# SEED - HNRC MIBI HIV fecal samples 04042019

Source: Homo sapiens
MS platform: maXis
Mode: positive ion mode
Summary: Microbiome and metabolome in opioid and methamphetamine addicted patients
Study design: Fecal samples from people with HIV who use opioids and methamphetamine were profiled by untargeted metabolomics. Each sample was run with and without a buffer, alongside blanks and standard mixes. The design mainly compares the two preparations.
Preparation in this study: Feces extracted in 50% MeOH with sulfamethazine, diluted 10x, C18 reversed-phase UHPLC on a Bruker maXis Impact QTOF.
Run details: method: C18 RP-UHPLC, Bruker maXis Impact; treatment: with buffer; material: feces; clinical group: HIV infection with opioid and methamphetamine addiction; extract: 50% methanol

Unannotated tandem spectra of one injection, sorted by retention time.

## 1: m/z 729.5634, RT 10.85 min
              MZ    Abundance (%)
---------------------------------
         685.436              100
         686.439               55
         687.441               12
         729.567                5

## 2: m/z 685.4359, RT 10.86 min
              MZ    Abundance (%)
---------------------------------
         685.435              100
         685.531                1

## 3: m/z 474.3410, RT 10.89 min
              MZ    Abundance (%)
---------------------------------
         208.045               13
         209.051                8
         210.048                1
         471.330                1
         474.341              100

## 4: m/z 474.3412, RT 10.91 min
              MZ    Abundance (%)
---------------------------------
         208.044               15
         209.050                7
         210.055                1
         474.341              100

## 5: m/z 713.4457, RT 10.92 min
              MZ    Abundance (%)
---------------------------------
         132.989                1
         226.952                1
         675.504                2
         710.978                2
         711.477                1
         711.723                1
         713.445              100

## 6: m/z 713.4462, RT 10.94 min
              MZ    Abundance (%)
---------------------------------
         216.922                2
         273.186                1
         711.162                1
         711.218                2
         713.445              100

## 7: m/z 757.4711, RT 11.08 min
              MZ    Abundance (%)
---------------------------------
         226.954                2
         419.264                2
         755.832                2
         757.471              100

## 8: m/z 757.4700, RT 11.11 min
              MZ    Abundance (%)
---------------------------------
         755.195                2
         757.471              100

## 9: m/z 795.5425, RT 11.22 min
              MZ    Abundance (%)
---------------------------------
         133.090                4
         277.215                6
         538.359                5
         625.393                7
         713.444               12
         714.451                8
         792.537               27
         793.038               38
         793.547               20
         794.039                7
         795.542              100

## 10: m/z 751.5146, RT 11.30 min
              MZ    Abundance (%)
---------------------------------
         669.416                7
         670.435                7
         683.498                5
         713.448                3
         748.508               27
         749.014               33
         749.510               19
         750.010                7
         751.514              100

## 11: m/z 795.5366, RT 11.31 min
              MZ    Abundance (%)
---------------------------------
         177.115                4
         233.193                3
         277.221                4
         559.518                5
         626.406                3
         669.428                3
         713.440                7
         714.447                4
         793.041                5
         793.533                4
         793.737                4
         795.540              100

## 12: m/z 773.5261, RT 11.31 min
              MZ    Abundance (%)
---------------------------------
         233.189                4
         605.474                4
         758.498                3
         770.525               13
         771.027               13
         773.526              100

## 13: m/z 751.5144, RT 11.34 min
              MZ    Abundance (%)
---------------------------------
         407.207                3
         669.422                6
         670.418                5
         683.496                6
         748.516               17
         748.657                3
         749.015               21
         749.534                8
         751.515              100

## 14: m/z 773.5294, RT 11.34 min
              MZ    Abundance (%)
---------------------------------
         277.224                2
         281.054                2
         355.070                2
         581.363                2
         640.534                2
         669.424                5
         713.445                4
         714.451                2
         757.454                2
         770.525                5
         771.029                4
         771.535                3
         773.530              100

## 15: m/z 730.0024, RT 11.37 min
              MZ    Abundance (%)
---------------------------------
         626.388                3
         669.424                6
         670.428                6
         685.438                9
         726.495               11
         726.888                3
         726.996               18
         727.501               19
         727.999                5
         730.004              100

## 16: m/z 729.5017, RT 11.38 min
              MZ    Abundance (%)
---------------------------------
         233.194                3
         277.211                3
         669.426                3
         670.416                3
         685.429               11
         686.436                5
         713.447                3
         726.499               22
         727.007               16
         727.502                4
         729.502              100

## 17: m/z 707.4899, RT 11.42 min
              MZ    Abundance (%)
---------------------------------
         233.189                3
         277.217                3
         285.009                3
         625.393                8
         626.391                3
         704.220                3
         704.486               17
         704.984               14
         705.488               11
         707.489              100

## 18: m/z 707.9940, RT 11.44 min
              MZ    Abundance (%)
---------------------------------
         133.091                5
         187.038                4
         233.195                5
         625.400                9
         626.413                3
         669.410                4
         692.456                4
         704.487               15
         704.981               12
         705.482                9
         707.994              100

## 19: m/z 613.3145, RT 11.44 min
              MZ    Abundance (%)
---------------------------------
         129.070                5
         158.976                9
         160.975                6
         275.041               10
         277.035                4
         339.285              100
         340.288               18
         610.363                4
         613.314                6

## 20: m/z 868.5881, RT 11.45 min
              MZ    Abundance (%)
---------------------------------
         533.256                8
         592.268               17
         593.275               68
         594.280               21
         752.509                4
         868.587              100

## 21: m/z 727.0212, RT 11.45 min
              MZ    Abundance (%)
---------------------------------
         277.219               25
         451.232               20
         460.336               30
         537.344               20
         581.373               22
         625.388               26
         669.410               42
         670.429               30
         685.441              100
         686.435               29
         687.445               21
         713.421               22

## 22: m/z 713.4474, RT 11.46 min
              MZ    Abundance (%)
---------------------------------
         711.133                1
         713.447              100

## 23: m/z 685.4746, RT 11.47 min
              MZ    Abundance (%)
---------------------------------
         625.413                5
         681.703                4
         682.471               11
         682.966               16
         683.459                4
         683.499                6
         683.970                5
         685.477              100

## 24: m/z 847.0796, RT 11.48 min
              MZ    Abundance (%)
---------------------------------
         133.084                2
         187.034                3
         787.578                2
         789.618                2
         793.868                3
         844.068                3
         845.524               24
         847.077              100

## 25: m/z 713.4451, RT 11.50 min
              MZ    Abundance (%)
---------------------------------
         237.076                1
         713.445              100

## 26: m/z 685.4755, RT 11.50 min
              MZ    Abundance (%)
---------------------------------
         537.349                4
         617.500               10
         625.391                7
         681.951                5
         682.466               17
         682.967                6
         683.478                7
         685.475              100

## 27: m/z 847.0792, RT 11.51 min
              MZ    Abundance (%)
---------------------------------
         187.034                9
         326.211                4
         681.530                6
         713.444                5
         845.528               30
         847.078              100

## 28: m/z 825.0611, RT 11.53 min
              MZ    Abundance (%)
---------------------------------
         147.085                2
         233.191                2
         714.450                2
         757.484                3
         758.464                2
         801.491                2
         825.065              100

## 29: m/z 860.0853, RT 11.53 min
              MZ    Abundance (%)
---------------------------------
         625.389                4
         713.436                3
         801.497                4
         824.567                5
         825.061                6
         845.529                4
         856.914                5
         857.240                7
         857.577                6
         857.928                4
         858.178                5
         858.252                5
         860.083              100

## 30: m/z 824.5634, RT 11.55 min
              MZ    Abundance (%)
---------------------------------
         165.091                2
         233.194                4
         669.414                2
         757.478                3
         824.563              100

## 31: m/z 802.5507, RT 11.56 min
              MZ    Abundance (%)
---------------------------------
         177.114                2
         233.195                2
         407.206                2
         625.387                2
         669.416                3
         713.446                3
         714.448                2
         758.474                2
         800.074                1
         800.547                1
         800.591                3
         802.548              100

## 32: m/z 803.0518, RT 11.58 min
              MZ    Abundance (%)
---------------------------------
         233.190                2
         277.220                2
         407.204                3
         451.239                1
         625.390                1
         669.424                3
         714.457                2
         757.471                3
         758.471                2
         800.055                1
         800.564                3
         801.499               32
         803.050              100

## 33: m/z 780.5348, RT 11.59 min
              MZ    Abundance (%)
---------------------------------
         300.056                4
         625.396                3
         713.451                6
         714.470                4
         776.773                4
         777.012                4
         777.270                4
         778.868                9
         780.536              100

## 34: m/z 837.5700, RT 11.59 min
              MZ    Abundance (%)
---------------------------------
         669.431                4
         803.050                8
         803.568                6
         837.568              100

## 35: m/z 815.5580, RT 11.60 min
              MZ    Abundance (%)
---------------------------------
         581.360                2
         669.414                5
         670.424                2
         713.441                3
         757.474                3
         758.466                3
         813.075                3
         813.230                3
         815.556              100

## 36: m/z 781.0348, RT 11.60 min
              MZ    Abundance (%)
---------------------------------
         277.215                2
         625.395                3
         626.396                2
         669.422                2
         713.435                4
         778.595                1
         778.864                5
         779.191                5
         779.525                4
         781.035              100

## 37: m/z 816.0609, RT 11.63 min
              MZ    Abundance (%)
---------------------------------
         277.217                4
         669.424                5
         713.452                2
         757.459                3
         780.529                2
         781.029                3
         781.545                3
         798.785                2
         813.216                3
         813.569                5
         813.876                2
         816.058              100

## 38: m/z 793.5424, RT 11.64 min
              MZ    Abundance (%)
---------------------------------
         133.087                2
         451.229                2
         625.399                2
         669.421                4
         713.445                5
         764.876                2
         793.545              100

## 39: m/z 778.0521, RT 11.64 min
              MZ    Abundance (%)
---------------------------------
         233.193               49
         234.195               36
         277.217               41
         355.078               53
         356.072               31
         357.072               36
         407.206               43
         451.229               35
         581.365               37
         625.392               75
         669.420               36
         713.451               86
         757.466              100
         776.523               42

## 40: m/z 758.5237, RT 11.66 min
              MZ    Abundance (%)
---------------------------------
         277.217                3
         407.201                2
         451.223                1
         525.348                1
         625.397                3
         626.396                1
         669.418                3
         670.418                2
         713.446                2
         714.438                2
         755.712                1
         758.523              100

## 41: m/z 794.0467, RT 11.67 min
              MZ    Abundance (%)
---------------------------------
         233.192                2
         407.209                2
         625.389                2
         669.418                2
         670.413                1
         713.453                4
         757.463                2
         758.521                4
         759.033                2
         791.579                2
         792.069                1
         794.048              100

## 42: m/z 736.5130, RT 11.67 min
              MZ    Abundance (%)
---------------------------------
         581.382                5
         625.400                6
         669.419               18
         670.416                7
         736.508              100

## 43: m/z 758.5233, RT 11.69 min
              MZ    Abundance (%)
---------------------------------
         133.087                1
         147.081                1
         177.114                1
         233.194                1
         277.219                2
         363.183                2
         407.210                1
         451.238                2
         467.305                1
         495.253                1
         537.335                1
         581.363                1
         625.391                3
         669.417                1
         713.447                2
         714.437                1
         756.042                1
         756.587                1
         758.521              100

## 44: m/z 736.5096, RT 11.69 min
              MZ    Abundance (%)
---------------------------------
         158.965                4
         451.230                4
         586.378                4
         669.424               13
         736.511              100

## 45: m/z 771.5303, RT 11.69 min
              MZ    Abundance (%)
---------------------------------
         233.195                4
         355.073                2
         407.228                2
         581.359                3
         625.391                2
         669.427                3
         713.442                4
         771.531              100

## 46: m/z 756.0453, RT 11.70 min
              MZ    Abundance (%)
---------------------------------
         203.120               46
         233.188               59
         277.214               91
         278.219               32
         451.237               47
         495.257               48
         537.346               34
         581.371               47
         582.370               33
         625.402               37
         669.418               76
         670.432               50
         713.452              100
         714.445               43

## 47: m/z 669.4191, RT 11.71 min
              MZ    Abundance (%)
---------------------------------
         669.267                1
         669.419              100

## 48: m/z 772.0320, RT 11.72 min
              MZ    Abundance (%)
---------------------------------
         191.108                1
         199.095                1
         255.165                2
         277.220                2
         363.177                1
         537.337                2
         581.363                2
         625.391                4
         626.374                1
         669.416                2
         713.462                2
         736.509                3
         772.033              100

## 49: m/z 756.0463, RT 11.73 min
              MZ    Abundance (%)
---------------------------------
         277.220              100
         451.225               48
         537.340               48
         625.392               80
         669.422               83
         753.655               51

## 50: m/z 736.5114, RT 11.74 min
              MZ    Abundance (%)
---------------------------------
         203.117                1
         233.190                2
         277.222                2
         278.221                1
         407.205                1
         451.235                1
         537.341                2
         581.369                3
         582.359                1
         625.383                2
         626.394                1
         669.419                5
         670.426                2
         713.466                1
         714.452                1
         715.444                1
         736.509              100

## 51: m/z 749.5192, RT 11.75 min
              MZ    Abundance (%)
---------------------------------
         133.087                2
         165.093                2
         233.190                2
         537.344                2
         581.368                4
         625.385                2
         626.402                3
         669.418                9
         670.427                3
         713.444                3
         747.533                2
         749.520              100

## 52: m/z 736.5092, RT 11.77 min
              MZ    Abundance (%)
---------------------------------
         233.192                2
         451.226                1
         493.320                1
         495.258                1
         537.340                1
         581.372                3
         625.392                1
         669.414                4
         670.425                1
         713.450                2
         736.510              100

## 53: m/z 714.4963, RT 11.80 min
              MZ    Abundance (%)
---------------------------------
         233.188                1
         277.216                1
         537.332                1
         538.345                1
         581.369                4
         625.391                4
         626.416                1
         643.528                1
         669.420                4
         711.498                1
         714.496              100

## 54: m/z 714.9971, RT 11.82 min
              MZ    Abundance (%)
---------------------------------
         669.421                3
         713.445               99
         714.998              100

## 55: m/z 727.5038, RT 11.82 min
              MZ    Abundance (%)
---------------------------------
         233.189                3
         277.215                2
         581.357                3
         582.381                2
         625.394                3
         669.419                3
         685.437                8
         686.438                2
         727.504              100

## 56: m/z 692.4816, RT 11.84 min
              MZ    Abundance (%)
---------------------------------
         625.399               14
         625.510               12
         626.407                7
         626.532                4
         689.459                4
         692.486              100

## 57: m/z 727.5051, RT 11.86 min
              MZ    Abundance (%)
---------------------------------
         233.195                3
         277.218                3
         407.202                3
         493.321                2
         625.397                2
         669.423                5
         670.422                2
         685.443                4
         693.487                1
         713.437                1
         727.503              100

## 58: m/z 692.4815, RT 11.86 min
              MZ    Abundance (%)
---------------------------------
         277.219                4
         451.229                2
         537.341                2
         581.362                2
         582.352                1
         625.387                5
         626.388                2
         633.511                1
         669.421                2
         692.484              100

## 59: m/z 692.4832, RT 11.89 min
              MZ    Abundance (%)
---------------------------------
         121.067                1
         149.098                1
         233.189                3
         277.217                2
         407.208                2
         581.364                4
         582.369                2
         625.396                6
         625.520                1
         626.400                2
         669.417                2
         692.483              100

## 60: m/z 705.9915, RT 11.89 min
              MZ    Abundance (%)
---------------------------------
         121.069                3
         223.062                2
         233.190                4
         355.072                4
         537.345                3
         581.377                4
         625.389                6
         669.413                2
         705.991              100

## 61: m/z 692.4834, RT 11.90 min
              MZ    Abundance (%)
---------------------------------
         233.193                2
         407.201                1
         493.305                1
         537.343                3
         581.365                2
         625.387                3
         626.402                1
         633.517                3
         669.413                1
         692.483              100

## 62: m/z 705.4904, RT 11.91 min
              MZ    Abundance (%)
---------------------------------
         223.065                2
         277.218                4
         299.061                3
         581.362                2
         582.361                2
         625.394                4
         626.394                2
         634.500                2
         669.433                2
         670.453                2
         705.491              100

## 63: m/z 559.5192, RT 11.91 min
              MZ    Abundance (%)
---------------------------------
         559.129                7
         559.376                7
         559.518              100
